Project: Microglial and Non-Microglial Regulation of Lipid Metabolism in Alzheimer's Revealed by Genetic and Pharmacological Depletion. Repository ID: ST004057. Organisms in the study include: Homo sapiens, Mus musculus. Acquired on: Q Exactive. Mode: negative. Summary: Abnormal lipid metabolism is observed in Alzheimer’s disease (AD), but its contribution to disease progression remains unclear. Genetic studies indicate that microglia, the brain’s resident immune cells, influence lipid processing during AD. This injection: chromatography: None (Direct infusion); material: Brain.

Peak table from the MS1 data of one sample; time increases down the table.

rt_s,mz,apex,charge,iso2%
2,695.259,8.0e4,-,-
2,836.923,5.8e4,-,-
3,692.939,5.3e4,-,-
3,960.931,9.9e4,-,-
3,824.527,7.8e4,-,-
4,875.488,9.4e4,-,-
4,782.405,8.4e4,-,-
4,876.481,9.0e4,-,-
4,853.841,8.9e4,-,-
4,913.459,8.3e4,-,-
4,826.347,6.4e4,-,-
5,845.542,1.1e5,-,-
5,754.549,9.8e4,-,-
5,911.462,9.7e4,-,-
5,824.351,7.5e4,-,-
5,870.618,7.4e4,-,-
5,792.933,7.2e4,-,-
5,926.516,6.1e4,-,-
5,859.553,9.3e4,-,-
5,900.481,9.0e4,-,-
5,860.470,8.6e4,-,-
5,804.550,7.0e4,-,-
7,826.936,1.1e5,-,-
7,662.535,1.0e5,-,-
7,751.425,1.0e5,-,-
7,892.925,9.2e4,-,-
7,760.582,1.1e5,-,-
7,776.495,1.1e5,-,-
7,779.477,1.1e5,-,-
7,992.919,9.5e4,-,-
7,805.471,9.3e4,-,-
7,861.546,8.9e4,-,-
7,791.596,8.7e4,-,-
8,732.551,1.1e5,-,-
8,776.398,1.0e5,-,-
8,501.279,9.9e4,-,-
8,566.439,9.3e4,-,-
8,531.302,8.8e4,-,-
8,851.608,8.6e4,-,-
8,874.649,8.1e4,-,-
8,630.537,7.6e4,-,-
8,815.515,6.1e4,-,-
8,781.473,1.1e5,-,-
8,848.561,9.9e4,-,-
8,715.564,9.9e4,-,-
8,976.925,9.5e4,-,-
8,898.505,9.3e4,-,-
8,876.482,6.6e4,-,-
9,830.624,1.0e5,-,-
9,832.538,1.0e5,-,-
9,866.514,1.0e5,-,-
9,821.465,9.4e4,-,-
9,876.932,1.1e5,-,-
9,631.485,1.0e5,-,-
9,772.580,9.9e4,-,-
9,923.608,9.0e4,-,-
9,769.498,8.5e4,-,-
9,501.963,7.6e4,-,-
11,755.941,7.0e4,-,-
13,566.439,1.1e5,-,-
13,821.932,8.9e4,-,-
13,746.556,8.1e4,-,-
13,849.592,7.6e4,-,-
13,751.425,9.5e4,-,-
13,987.916,7.3e4,-,-
14,819.571,6.8e4,-,-
14,782.405,7.6e4,-,-
14,902.634,7.3e4,-,-
14,755.941,7.0e4,-,-
14,904.594,6.8e4,3,-
14,855.933,6.3e4,-,-
14,768.953,5.5e4,-,-
14,824.350,5.2e4,-,-
15,847.501,1.0e5,-,-
15,903.520,8.6e4,-,-
15,796.463,8.3e4,-,-
15,960.930,8.3e4,-,-
15,873.593,7.8e4,-,-
15,893.617,7.1e4,-,-
16,532.295,1.1e5,-,-
16,741.500,9.2e4,-,-
16,579.445,8.9e4,-,-
16,638.949,7.4e4,-,-
19,587.154,1.4e2,-,-
20,588.137,2.0e2,-,-
20,587.617,1.9e2,-,-
20,587.106,1.9e2,-,-
20,588.145,1.6e2,-,-
20,588.119,2.6e2,-,-
20,587.085,1.9e2,-,-
21,587.075,2.3e2,-,-
22,588.109,2.1e2,-,-
22,588.098,1.9e2,-,-
23,588.054,2.9e2,-,-
23,587.039,2.0e2,2,-
25,588.044,3.0e2,-,-
25,588.078,2.9e2,-,-
25,587.534,1.8e2,-,-
25,587.568,1.7e2,-,-
26,588.013,3.2e2,-,-
26,587.005,1.9e2,-,-
26,587.588,1.7e2,-,-
28,663.589,1.8e2,-,-
29,588.034,2.9e2,-,-
31,586.980,2.0e2,-,-
32,587.982,2.8e2,-,-
32,587.991,2.5e2,-,-
32,587.018,1.7e2,-,-
33,663.582,2.7e2,-,-
33,587.008,2.7e2,2,-
36,876.931,8.5e4,-,-
37,942.922,9.9e4,-,-
37,849.572,9.5e4,-,-
38,735.533,8.8e4,-,-
38,747.432,1.1e5,-,-
38,781.473,1.1e5,-,-
38,802.494,9.4e4,-,-
38,685.550,9.1e4,-,-
40,904.595,8.1e4,-,-
40,851.588,9.4e4,-,-
41,780.582,8.7e4,-,-
41,819.570,8.2e4,-,-
41,632.445,9.5e4,-,-
41,738.536,9.3e4,-,-
41,776.398,8.7e4,-,-
42,755.497,9.0e4,-,-
44,976.925,1.1e5,-,-
44,529.309,9.4e4,-,-
44,870.618,8.6e4,-,-
44,903.520,8.0e4,-,-
44,888.501,8.9e4,-,-
45,559.950,1.1e5,-,-
45,641.524,1.1e5,-,-
45,992.919,9.4e4,-,-
45,919.596,9.7e4,-,-
47,895.577,1.1e5,-,-
47,912.456,1.1e5,-,-
47,590.497,7.6e4,-,-
47,856.496,1.1e5,-,-
47,860.937,1.1e5,-,-
48,746.408,8.1e4,-,-
48,833.543,7.9e4,-,-
49,810.557,1.1e5,-,-
49,849.572,1.0e5,-,-
50,932.492,1.1e5,-,-
50,819.609,9.7e4,-,-
50,835.577,9.6e4,-,-
50,782.405,8.9e4,-,-
51,865.667,1.1e5,-,-
51,526.954,1.0e5,-,-
51,658.434,1.0e5,-,-
51,826.936,9.6e4,-,-
51,916.650,1.1e5,-,-
51,824.527,1.1e5,-,-
52,910.459,1.1e5,-,-
53,868.540,1.1e5,-,-
54,696.476,1.1e5,-,-
54,846.615,1.1e5,-,-
54,755.496,9.6e4,-,-
54,867.516,9.4e4,-,-
55,659.943,1.1e5,-,-
55,976.924,1.1e5,-,-
55,686.854,8.8e4,-,-
56,837.471,1.1e5,-,-
56,782.404,9.9e4,-,-
56,832.496,8.8e4,-,-
56,655.504,1.0e5,-,-
58,821.606,1.1e5,-,-
58,858.549,1.1e5,-,-
58,913.575,9.0e4,-,-
58,770.424,1.1e5,-,-
58,849.572,9.8e4,-,-
59,810.556,1.1e5,-,-
59,651.472,9.1e4,-,-
59,626.525,8.7e4,-,-
60,804.550,1.1e5,-,-
60,808.678,1.0e5,-,-
60,886.504,9.6e4,-,-
60,787.851,9.4e4,-,-
60,604.947,1.1e5,-,-
60,898.505,1.1e5,-,-
60,853.841,8.8e4,-,-
61,686.854,1.0e5,-,-
61,865.667,1.0e5,-,-
62,884.469,9.0e4,-,-
63,847.501,8.5e4,-,-
63,824.527,8.3e4,-,-
63,821.465,1.1e5,-,-
63,709.940,9.9e4,-,-
63,596.353,8.9e4,-,-
64,903.520,1.1e5,-,-
65,819.609,9.8e4,-,-
65,849.572,9.7e4,-,-
65,770.932,9.4e4,-,-
65,760.944,1.0e5,-,-
65,640.343,9.5e4,-,-
66,794.504,1.1e5,-,-
66,626.525,1.1e5,-,-
67,868.946,1.0e5,-,-
67,835.573,9.3e4,-,-
